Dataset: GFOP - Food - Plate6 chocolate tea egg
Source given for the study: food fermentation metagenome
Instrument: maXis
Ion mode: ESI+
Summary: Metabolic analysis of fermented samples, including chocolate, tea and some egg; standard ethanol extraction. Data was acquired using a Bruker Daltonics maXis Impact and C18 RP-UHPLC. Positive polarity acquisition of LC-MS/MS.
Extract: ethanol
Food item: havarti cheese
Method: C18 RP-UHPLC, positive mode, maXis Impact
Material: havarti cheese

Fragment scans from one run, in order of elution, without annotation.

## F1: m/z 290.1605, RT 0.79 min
70.068 / 48
72.083 / 56
84.081 / 302
86.097 / 46
103.052 / 63
110.072 / 65
120.082 / 775
121.084 / 45
129.103 / 1000
130.106 / 80
169.096 / 46
175.119 / 108
186.125 / 142
276.155 / 57

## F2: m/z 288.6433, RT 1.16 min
70.068 / 85
72.083 / 55
83.062 / 63
84.046 / 81
84.082 / 265
95.063 / 60
110.072 / 1000
111.075 / 95
112.087 / 64
120.080 / 225
129.102 / 354
136.075 / 127
156.073 / 88
176.118 / 158
195.111 / 55
231.124 / 229
232.125 / 129
235.118 / 63

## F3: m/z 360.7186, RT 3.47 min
70.066 / 177
84.082 / 148
119.051 / 82
129.102 / 1000
130.107 / 73
136.076 / 325
165.055 / 98
181.133 / 75
210.160 / 110
212.139 / 99
230.151 / 346
254.148 / 113
256.166 / 256
270.180 / 82
279.134 / 163
294.182 / 68
311.208 / 114
329.219 / 271

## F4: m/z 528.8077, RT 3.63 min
70.067 / 81
129.102 / 293
181.096 / 142
209.092 / 94
230.149 / 73
279.134 / 1000
280.137 / 184
319.207 / 68
324.196 / 62
332.194 / 61
337.185 / 65
367.733 / 81
375.749 / 79
376.197 / 76
410.240 / 77
420.224 / 80
438.235 / 196
528.809 / 109

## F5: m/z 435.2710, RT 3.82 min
70.067 / 128
86.098 / 77
98.060 / 63
116.071 / 23
126.055 / 70
167.118 / 23
183.149 / 184
195.112 / 34
211.144 / 127
229.154 / 1000
230.157 / 37
326.207 / 730
327.210 / 26

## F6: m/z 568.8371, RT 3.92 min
70.066 / 79
129.103 / 97
133.061 / 96
198.123 / 75
213.088 / 194
226.118 / 362
230.113 / 1000
231.116 / 148
243.137 / 46
326.203 / 41
339.202 / 200
340.209 / 39
371.194 / 37
440.252 / 38
468.247 / 303
469.251 / 83
553.339 / 47
567.316 / 33

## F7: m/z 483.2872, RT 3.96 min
70.067 / 123
86.097 / 93
126.055 / 70
183.149 / 270
195.112 / 73
211.145 / 237
212.146 / 51
215.139 / 1000
216.142 / 129
230.114 / 50
294.180 / 82
308.197 / 200
312.192 / 95
329.217 / 47
391.234 / 122
409.245 / 116
410.250 / 50
426.273 / 63

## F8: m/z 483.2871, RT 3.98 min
70.067 / 138
86.098 / 96
98.060 / 53
126.055 / 66
183.149 / 286
195.112 / 77
211.144 / 300
215.139 / 1000
216.141 / 128
230.113 / 54
294.181 / 84
308.196 / 205
312.192 / 78
391.234 / 139
409.245 / 149
421.282 / 45
426.270 / 78
440.253 / 47

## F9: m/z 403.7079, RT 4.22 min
70.067 / 147
103.056 / 33
120.081 / 1000
121.083 / 75
141.102 / 150
169.097 / 157
174.129 / 34
217.133 / 235
218.135 / 34
219.149 / 440
220.152 / 74
227.103 / 39
245.113 / 328
246.117 / 52
247.144 / 261
300.170 / 75
318.181 / 85
321.198 / 32

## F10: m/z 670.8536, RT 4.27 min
136.075 / 257
173.128 / 669
201.124 / 1000
217.134 / 191
235.143 / 120
261.125 / 107
270.119 / 401
300.193 / 593
301.194 / 131
317.671 / 121
365.219 / 111
439.732 / 117
480.259 / 133
502.282 / 122
521.260 / 153
537.279 / 123
634.330 / 656
635.331 / 256

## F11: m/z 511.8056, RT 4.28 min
70.067 / 229
72.082 / 175
86.097 / 383
120.081 / 140
136.075 / 673
185.165 / 881
213.161 / 210
233.130 / 1000
234.130 / 129
235.144 / 281
239.151 / 221
261.123 / 599
295.165 / 182
402.215 / 233
405.729 / 678
406.230 / 420
434.241 / 253
451.268 / 238

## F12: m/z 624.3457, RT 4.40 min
86.097 / 42
129.102 / 26
183.113 / 70
201.123 / 239
202.126 / 26
211.108 / 27
228.134 / 32
229.118 / 71
244.093 / 38
322.187 / 35
393.971 / 27
435.272 / 29
475.994 / 23
477.989 / 41
540.007 / 110
548.356 / 23
558.016 / 36
622.029 / 1000

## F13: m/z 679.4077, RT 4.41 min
116.072 / 149
120.080 / 225
169.097 / 144
213.123 / 1000
214.127 / 131
217.132 / 343
218.138 / 70
219.150 / 172
245.128 / 408
246.131 / 73
247.142 / 206
263.138 / 153
316.166 / 81
318.182 / 73
360.193 / 369
361.196 / 74
431.228 / 114
638.358 / 66

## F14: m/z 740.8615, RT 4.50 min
166.083 / 79
167.082 / 125
185.092 / 117
217.135 / 232
226.156 / 197
233.096 / 179
245.130 / 261
261.092 / 108
263.141 / 1000
264.146 / 98
326.172 / 91
389.221 / 179
489.230 / 105
610.818 / 149
633.343 / 82
634.346 / 91
714.379 / 223
715.384 / 100

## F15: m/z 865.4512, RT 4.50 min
200.102 / 73
213.085 / 89
217.133 / 64
230.114 / 1000
231.115 / 112
337.225 / 216
365.218 / 276
491.249 / 64
594.323 / 285
609.339 / 67
611.315 / 62
710.387 / 83
728.391 / 145
729.391 / 69
744.403 / 58
772.403 / 81
838.442 / 169
839.448 / 77

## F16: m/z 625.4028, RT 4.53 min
129.102 / 23
136.075 / 31
413.975 / 21
455.986 / 23
475.993 / 25
477.990 / 47
497.759 / 39
498.260 / 20
512.317 / 45
540.007 / 95
541.009 / 23
558.016 / 45
581.803 / 44
582.307 / 26
622.029 / 1000
623.031 / 229
625.402 / 162

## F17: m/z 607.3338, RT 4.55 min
70.067 / 104
133.061 / 69
136.076 / 191
155.081 / 168
183.149 / 123
185.164 / 155
213.086 / 145
213.158 / 167
217.134 / 126
230.113 / 1000
231.115 / 102
245.129 / 105
252.134 / 125
261.121 / 70
337.224 / 303
365.217 / 244
399.202 / 96
594.321 / 81

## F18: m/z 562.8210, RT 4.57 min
70.067 / 96
120.082 / 183
171.149 / 345
195.113 / 76
197.129 / 61
199.144 / 431
217.133 / 133
245.114 / 1000
246.116 / 99
342.179 / 248
343.184 / 100
358.212 / 98
427.272 / 106
455.266 / 269
456.266 / 74
472.291 / 123
486.272 / 63
555.332 / 73

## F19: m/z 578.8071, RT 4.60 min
70.066 / 506
86.098 / 646
129.103 / 1000
136.075 / 455
150.059 / 854
157.134 / 825
183.149 / 372
197.128 / 431
199.108 / 543
226.119 / 464
227.102 / 897
245.129 / 414
342.185 / 434
390.731 / 328
404.728 / 640
455.265 / 614
486.272 / 334
554.333 / 533

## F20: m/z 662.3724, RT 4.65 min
197.128 / 63
199.108 / 56
245.113 / 1000
246.117 / 132
296.197 / 65
297.189 / 71
298.176 / 205
342.181 / 118
355.161 / 58
369.249 / 54
397.245 / 255
398.248 / 61
427.270 / 59
455.265 / 127
496.314 / 249
497.316 / 75
583.325 / 223
584.328 / 79

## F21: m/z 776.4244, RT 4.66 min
197.129 / 73
230.113 / 179
245.113 / 1000
246.117 / 112
296.197 / 133
331.160 / 126
342.181 / 84
355.162 / 82
373.178 / 73
395.263 / 81
455.262 / 117
472.295 / 70
583.325 / 327
584.327 / 153
626.350 / 125
707.411 / 111
725.419 / 243
726.424 / 87

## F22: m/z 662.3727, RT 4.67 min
70.066 / 55
197.129 / 63
199.108 / 70
245.113 / 1000
246.117 / 122
296.198 / 77
297.191 / 58
298.176 / 233
342.182 / 140
355.160 / 59
397.245 / 226
398.247 / 56
427.270 / 59
455.267 / 141
496.313 / 197
497.316 / 76
583.324 / 175
584.325 / 61

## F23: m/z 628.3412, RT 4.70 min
120.081 / 154
150.058 / 487
171.149 / 448
199.108 / 304
199.144 / 228
227.102 / 524
245.128 / 198
249.127 / 243
326.170 / 156
342.182 / 376
427.269 / 159
455.266 / 452
472.292 / 200
475.222 / 203
486.272 / 159
555.329 / 159
583.324 / 1000
584.326 / 360

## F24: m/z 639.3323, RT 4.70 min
70.066 / 53
150.058 / 176
171.149 / 325
199.143 / 98
217.131 / 69
227.104 / 77
245.128 / 56
455.261 / 79
475.222 / 56
491.739 / 201
492.240 / 170
497.206 / 80
540.264 / 1000
540.763 / 615
541.267 / 283
541.764 / 73
583.322 / 155
584.322 / 57

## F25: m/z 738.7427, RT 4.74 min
136.075 / 127
183.150 / 35
185.165 / 124
211.144 / 43
213.159 / 153
217.134 / 78
226.118 / 69
229.154 / 508
230.156 / 63
245.127 / 47
261.123 / 35
326.207 / 1000
327.212 / 218
340.162 / 166
341.164 / 37
376.225 / 48
441.305 / 41
453.247 / 51

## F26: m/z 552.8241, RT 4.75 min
86.097 / 237
136.076 / 910
137.079 / 80
193.097 / 1000
194.101 / 117
215.139 / 107
221.092 / 315
240.098 / 86
243.134 / 110
253.166 / 77
258.109 / 176
271.176 / 139
288.203 / 225
334.176 / 84
371.193 / 163
401.288 / 225
514.371 / 196
529.346 / 98

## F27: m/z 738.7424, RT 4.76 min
136.076 / 152
185.165 / 150
213.160 / 168
217.133 / 79
226.118 / 78
229.154 / 573
230.158 / 59
245.129 / 59
261.123 / 36
326.208 / 1000
327.211 / 186
328.213 / 31
340.162 / 145
341.163 / 30
376.224 / 32
425.253 / 29
453.245 / 51
700.363 / 40

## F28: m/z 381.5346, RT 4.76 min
72.085 / 74
86.098 / 93
91.054 / 66
120.079 / 184
136.075 / 1000
137.077 / 124
171.148 / 170
193.099 / 143
197.129 / 68
199.144 / 93
246.095 / 88
253.166 / 127
254.135 / 91
275.142 / 79
301.118 / 240
310.143 / 68
375.197 / 154
375.697 / 77

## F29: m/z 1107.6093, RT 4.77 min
213.160 / 33
229.155 / 145
326.207 / 1000
327.210 / 177
328.214 / 28
340.163 / 34
453.246 / 33
778.443 / 26
887.965 / 20
944.509 / 52
945.011 / 46
945.509 / 33
1104.639 / 209
1105.643 / 140
1107.614 / 106

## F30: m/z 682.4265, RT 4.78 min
86.097 / 490
183.149 / 438
185.165 / 1000
211.144 / 471
213.160 / 546
231.170 / 870
404.728 / 341
405.229 / 207
441.308 / 310
461.270 / 322
461.772 / 237
462.278 / 320
510.803 / 923
511.305 / 542
511.805 / 198
567.346 / 513
567.846 / 403
623.888 / 201

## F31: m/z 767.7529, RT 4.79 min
171.149 / 32
173.128 / 28
197.129 / 36
199.144 / 93
201.123 / 44
217.134 / 36
229.155 / 75
245.130 / 56
279.170 / 29
298.211 / 31
300.193 / 46
326.208 / 151
327.211 / 28
342.181 / 35
376.224 / 109
473.276 / 1000
474.279 / 200
572.344 / 52

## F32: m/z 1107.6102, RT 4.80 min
136.075 / 23
213.160 / 37
229.156 / 132
326.207 / 1000
327.210 / 173
328.209 / 23
340.162 / 31
439.291 / 20
453.247 / 32
756.906 / 22
778.446 / 39
887.968 / 23
888.460 / 23
944.506 / 39
945.003 / 36
945.515 / 24
1104.646 / 21
1107.617 / 108

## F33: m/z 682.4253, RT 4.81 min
70.066 / 184
86.097 / 583
183.149 / 451
185.164 / 1000
211.144 / 376
213.159 / 457
231.170 / 824
404.727 / 360
405.227 / 194
441.305 / 280
461.268 / 277
461.769 / 167
462.279 / 295
510.801 / 720
511.304 / 475
567.342 / 382
567.843 / 277
623.886 / 182

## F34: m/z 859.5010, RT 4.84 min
169.133 / 496
197.128 / 413
230.113 / 555
231.170 / 317
240.097 / 298
258.108 / 673
310.212 / 222
437.204 / 294
441.306 / 336
454.229 / 222
567.313 / 220
615.870 / 347
616.371 / 249
730.950 / 464
731.452 / 398
850.497 / 370
850.997 / 413
859.501 / 1000

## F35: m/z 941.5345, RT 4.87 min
136.076 / 273
181.097 / 166
211.144 / 93
231.170 / 113
292.129 / 545
421.172 / 477
422.175 / 105
441.307 / 206
615.870 / 101
617.292 / 111
730.376 / 166
730.952 / 183
731.452 / 147
825.951 / 165
826.453 / 151
882.494 / 128
882.995 / 129
941.535 / 1000

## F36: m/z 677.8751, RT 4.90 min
150.059 / 331
171.149 / 551
199.109 / 279
199.144 / 1000
200.147 / 127
227.102 / 572
245.129 / 148
249.128 / 298
298.213 / 148
326.171 / 192
342.180 / 277
427.274 / 135
455.265 / 384
475.221 / 282
486.277 / 114
555.331 / 114
583.323 / 646
584.326 / 289

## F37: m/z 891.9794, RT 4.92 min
197.128 / 210
227.103 / 667
230.113 / 426
249.126 / 197
296.197 / 422
326.171 / 458
331.162 / 411
395.266 / 302
455.266 / 237
475.223 / 934
476.225 / 199
583.324 / 835
584.327 / 287
626.350 / 386
707.410 / 407
708.407 / 198
725.419 / 1000
726.423 / 432

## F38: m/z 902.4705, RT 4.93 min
119.082 / 163
197.128 / 238
227.103 / 515
230.113 / 1000
249.126 / 155
296.197 / 498
326.172 / 338
331.163 / 607
395.265 / 321
475.223 / 665
476.224 / 228
496.310 / 151
583.325 / 406
626.349 / 298
707.407 / 236
725.421 / 686
726.422 / 279
902.466 / 235

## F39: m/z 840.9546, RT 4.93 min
197.127 / 222
199.108 / 230
227.102 / 926
230.112 / 205
249.127 / 188
296.198 / 424
326.171 / 458
395.264 / 269
409.210 / 195
455.264 / 207
475.222 / 1000
476.227 / 233
525.304 / 427
583.325 / 829
584.326 / 283
606.362 / 310
624.371 / 878
625.375 / 402

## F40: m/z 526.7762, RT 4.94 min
70.067 / 90
72.082 / 84
120.081 / 1000
121.084 / 97
141.102 / 89
166.086 / 346
169.097 / 179
199.108 / 227
217.133 / 414
219.149 / 375
227.103 / 510
245.128 / 343
247.144 / 268
316.165 / 106
318.181 / 120
326.171 / 118
374.172 / 101
471.223 / 122

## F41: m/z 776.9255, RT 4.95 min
150.059 / 132
199.108 / 393
227.103 / 1000
249.126 / 259
298.176 / 417
326.171 / 508
342.181 / 169
345.713 / 133
397.245 / 514
398.250 / 141
455.266 / 252
475.222 / 757
475.790 / 120
476.226 / 181
496.313 / 618
497.315 / 195
583.324 / 594
584.327 / 215

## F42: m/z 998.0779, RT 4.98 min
101.071 / 180
136.075 / 171
211.144 / 153
245.114 / 159
249.160 / 294
258.109 / 394
277.154 / 182
292.129 / 145
405.213 / 582
441.308 / 243
534.256 / 582
535.258 / 172
730.955 / 166
843.464 / 162
882.498 / 143
882.995 / 158
939.037 / 139
998.074 / 1000

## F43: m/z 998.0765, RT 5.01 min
136.075 / 137
169.135 / 139
183.150 / 169
211.145 / 241
245.114 / 1000
246.117 / 156
258.108 / 131
373.175 / 126
405.217 / 197
441.309 / 126
534.257 / 194
583.323 / 391
638.357 / 145
827.438 / 261
828.428 / 122
941.004 / 123
941.505 / 174
942.019 / 131

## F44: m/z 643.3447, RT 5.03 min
70.067 / 139
136.074 / 269
155.081 / 171
158.119 / 150
183.152 / 166
213.087 / 195
230.113 / 1000
231.119 / 158
245.131 / 154
252.134 / 138
285.180 / 259
337.224 / 379
338.226 / 160
365.216 / 295
399.201 / 196
448.247 / 121
594.321 / 181
609.336 / 129

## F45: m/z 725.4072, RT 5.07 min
86.097 / 166
136.074 / 142
155.082 / 72
183.150 / 95
212.101 / 82
213.160 / 156
226.120 / 219
229.154 / 749
299.132 / 78
326.209 / 1000
327.210 / 201
328.214 / 74
337.220 / 194
340.160 / 426
365.220 / 122
425.255 / 136
453.243 / 178
609.340 / 105

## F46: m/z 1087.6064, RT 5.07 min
136.076 / 27
226.119 / 24
229.155 / 141
230.157 / 33
326.207 / 1000
327.210 / 153
328.210 / 22
340.160 / 73
365.219 / 24
453.247 / 62
592.348 / 21
620.343 / 39
714.880 / 29
778.443 / 27
864.464 / 28
924.505 / 37
925.007 / 32
984.556 / 35

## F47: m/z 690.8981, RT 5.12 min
86.097 / 90
136.075 / 1000
137.080 / 85
193.098 / 45
243.132 / 58
249.161 / 588
250.162 / 99
271.183 / 56
277.154 / 230
278.157 / 53
288.204 / 67
334.178 / 255
335.178 / 64
371.193 / 58
401.287 / 47
469.249 / 53
642.431 / 83
643.438 / 59

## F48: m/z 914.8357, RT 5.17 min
199.107 / 241
226.120 / 236
227.103 / 679
249.127 / 278
296.196 / 219
326.170 / 456
340.162 / 411
342.181 / 233
453.245 / 531
455.264 / 348
475.222 / 1000
476.224 / 210
583.325 / 1000
584.329 / 358
635.349 / 213
638.352 / 345
653.361 / 894
654.364 / 334

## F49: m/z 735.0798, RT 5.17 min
150.059 / 447
211.145 / 219
227.103 / 657
245.129 / 188
249.128 / 293
326.172 / 259
342.183 / 324
427.269 / 158
455.266 / 369
472.293 / 180
475.224 / 268
486.270 / 167
524.320 / 153
583.324 / 1000
584.326 / 329
638.352 / 266
650.388 / 157
733.424 / 171

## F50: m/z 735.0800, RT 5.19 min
150.059 / 351
199.108 / 271
211.145 / 204
227.103 / 562
245.128 / 198
249.126 / 265
308.197 / 215
326.172 / 180
342.181 / 360
427.270 / 173
455.265 / 461
472.292 / 198
475.220 / 303
486.271 / 180
523.816 / 171
583.323 / 1000
584.327 / 324
638.353 / 217

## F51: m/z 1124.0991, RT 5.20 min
199.108 / 161
227.102 / 523
249.128 / 242
296.196 / 216
326.171 / 433
342.181 / 229
395.265 / 152
455.265 / 313
472.290 / 154
475.223 / 1000
476.222 / 255
583.323 / 865
584.326 / 305
638.350 / 344
728.390 / 178
908.489 / 156
1057.538 / 350
1058.541 / 204

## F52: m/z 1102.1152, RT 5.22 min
199.108 / 73
227.102 / 351
249.127 / 77
326.172 / 374
342.182 / 83
455.264 / 137
475.222 / 1000
476.227 / 222
477.222 / 78
583.323 / 409
584.325 / 115
603.281 / 75
751.435 / 126
908.485 / 61
1046.629 / 97
1057.537 / 365
1058.542 / 190
1059.540 / 86

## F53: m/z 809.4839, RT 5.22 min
120.081 / 40
126.054 / 35
183.148 / 33
195.112 / 39
217.134 / 66
245.128 / 76
279.171 / 54
342.183 / 63
360.193 / 43
376.221 / 146
377.227 / 46
473.276 / 1000
474.279 / 314
475.279 / 53
572.343 / 70
638.354 / 46
751.438 / 69
752.437 / 37

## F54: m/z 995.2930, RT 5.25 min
136.076 / 243
185.165 / 244
197.128 / 254
213.160 / 363
227.103 / 756
249.126 / 279
296.197 / 311
326.171 / 473
342.181 / 279
455.264 / 406
475.222 / 998
476.225 / 248
537.303 / 216
583.323 / 1000
584.327 / 349
638.352 / 433
908.488 / 223
945.009 / 287

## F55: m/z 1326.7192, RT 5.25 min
227.102 / 281
326.171 / 312
455.266 / 124
475.222 / 1000
476.225 / 237
477.223 / 81
583.324 / 570
584.327 / 162
603.280 / 90
638.350 / 99
944.506 / 105
945.010 / 129
945.510 / 75
1032.607 / 128
1033.614 / 75
1057.538 / 348
1058.541 / 194
1059.542 / 70

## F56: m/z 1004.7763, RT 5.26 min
136.076 / 672
185.166 / 656
197.129 / 172
213.160 / 1000
217.134 / 251
227.103 / 302
245.127 / 170
296.197 / 168
326.171 / 219
340.160 / 371
376.221 / 304
409.244 / 169
453.244 / 222
475.222 / 419
583.330 / 208
710.036 / 242
944.506 / 174
945.007 / 214

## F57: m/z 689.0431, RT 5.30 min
136.076 / 320
142.085 / 134
169.099 / 89
187.108 / 1000
188.110 / 150
215.104 / 178
288.203 / 106
359.701 / 117
401.285 / 181
469.739 / 130
470.239 / 193
483.737 / 87
514.372 / 133
612.008 / 89
617.348 / 190
617.673 / 170
618.010 / 87
642.425 / 186

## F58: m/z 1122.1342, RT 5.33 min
86.098 / 468
120.082 / 583
136.075 / 885
169.133 / 910
185.167 / 575
197.128 / 885
213.160 / 692
231.171 / 685
292.129 / 570
310.213 / 917
421.172 / 645
441.309 / 1000
615.871 / 538
730.954 / 999
731.452 / 699
731.956 / 445
743.744 / 426
1008.546 / 482

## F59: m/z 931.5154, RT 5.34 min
136.076 / 570
143.117 / 667
169.133 / 387
171.113 / 402
197.128 / 387
211.145 / 392
231.170 / 1000
233.127 / 495
245.113 / 467
261.122 / 414
441.307 / 429
649.321 / 670
649.825 / 533
723.359 / 458
734.372 / 353
779.398 / 476
779.895 / 371
835.939 / 372

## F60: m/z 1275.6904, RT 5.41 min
227.102 / 261
308.196 / 95
326.170 / 296
340.161 / 104
409.243 / 107
455.263 / 137
475.223 / 1000
476.226 / 240
583.324 / 553
584.326 / 192
638.350 / 236
867.963 / 103
868.463 / 94
871.470 / 99
1032.607 / 194
1033.613 / 136
1057.539 / 313
1058.543 / 200

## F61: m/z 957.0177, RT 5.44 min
150.059 / 287
199.106 / 249
226.119 / 293
227.103 / 694
249.126 / 308
263.138 / 264
296.197 / 301
326.171 / 591
340.160 / 664
365.217 / 309
453.247 / 416
455.263 / 338
472.292 / 248
475.222 / 910
583.324 / 1000
584.327 / 281
638.352 / 287
809.414 / 266

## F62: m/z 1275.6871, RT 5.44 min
227.102 / 310
326.170 / 275
340.160 / 94
409.245 / 104
455.264 / 134
475.223 / 1000
476.224 / 196
477.222 / 86
583.324 / 566
584.328 / 216
603.283 / 98
638.350 / 211
867.966 / 105
871.476 / 85
1032.606 / 198
1033.612 / 115
1057.539 / 330
1058.542 / 162

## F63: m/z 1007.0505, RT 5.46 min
199.108 / 226
201.124 / 365
227.103 / 613
249.126 / 246
296.195 / 216
300.192 / 465
326.171 / 476
340.162 / 527
342.180 / 238
453.244 / 269
455.263 / 289
463.257 / 230
475.222 / 1000
583.324 / 850
584.325 / 310
638.350 / 340
933.544 / 225
968.525 / 221

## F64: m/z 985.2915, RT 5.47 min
213.160 / 203
227.103 / 633
249.127 / 288
326.172 / 457
340.162 / 526
342.182 / 250
453.247 / 376
455.266 / 281
475.222 / 1000
476.224 / 246
583.324 / 904
584.328 / 302
620.340 / 231
638.350 / 334
924.505 / 221
925.007 / 228
925.507 / 204
933.539 / 240

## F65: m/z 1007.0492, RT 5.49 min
201.124 / 455
226.118 / 307
227.103 / 605
249.127 / 232
296.197 / 223
300.191 / 599
326.171 / 619
340.162 / 484
342.181 / 239
365.220 / 219
453.247 / 323
455.262 / 329
475.222 / 1000
476.224 / 241
583.325 / 953
584.327 / 355
638.351 / 320
933.535 / 217

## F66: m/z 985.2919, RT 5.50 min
199.108 / 217
226.121 / 285
227.102 / 679
249.127 / 285
326.170 / 440
340.161 / 617
342.182 / 308
453.246 / 313
455.265 / 366
475.223 / 1000
583.327 / 924
584.330 / 269
620.343 / 252
638.352 / 439
809.421 / 209
908.484 / 219
925.007 / 208
933.538 / 259

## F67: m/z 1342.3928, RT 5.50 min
227.103 / 277
300.191 / 114
326.172 / 291
340.162 / 93
455.265 / 114
475.223 / 1000
476.226 / 200
583.324 / 590
584.328 / 183
603.281 / 95
638.351 / 212
707.375 / 103
968.521 / 84
1032.608 / 258
1033.614 / 116
1057.537 / 396
1058.541 / 239
1059.545 / 87

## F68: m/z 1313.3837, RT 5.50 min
227.103 / 256
326.171 / 215
340.160 / 129
409.248 / 94
455.265 / 119
475.222 / 1000
476.225 / 223
583.325 / 574
584.328 / 201
603.282 / 97
620.346 / 123
638.352 / 206
924.504 / 121
925.007 / 94
1032.605 / 206
1033.610 / 145
1057.537 / 363
1058.542 / 221

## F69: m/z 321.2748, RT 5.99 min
127.071 / 43
139.073 / 25
209.151 / 1000
210.155 / 127
321.278 / 114

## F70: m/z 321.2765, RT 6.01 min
127.073 / 67
139.073 / 34
209.151 / 1000
210.154 / 109
321.278 / 156

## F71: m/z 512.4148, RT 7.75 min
89.062 / 580
133.087 / 1000
134.086 / 73
177.111 / 510
283.178 / 101
327.202 / 811
328.208 / 76

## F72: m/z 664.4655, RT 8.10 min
558.013 / 102
622.027 / 912
664.471 / 1000

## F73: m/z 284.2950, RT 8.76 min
88.077 / 143
284.294 / 1000

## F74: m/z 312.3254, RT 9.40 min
88.075 / 106
312.327 / 1000
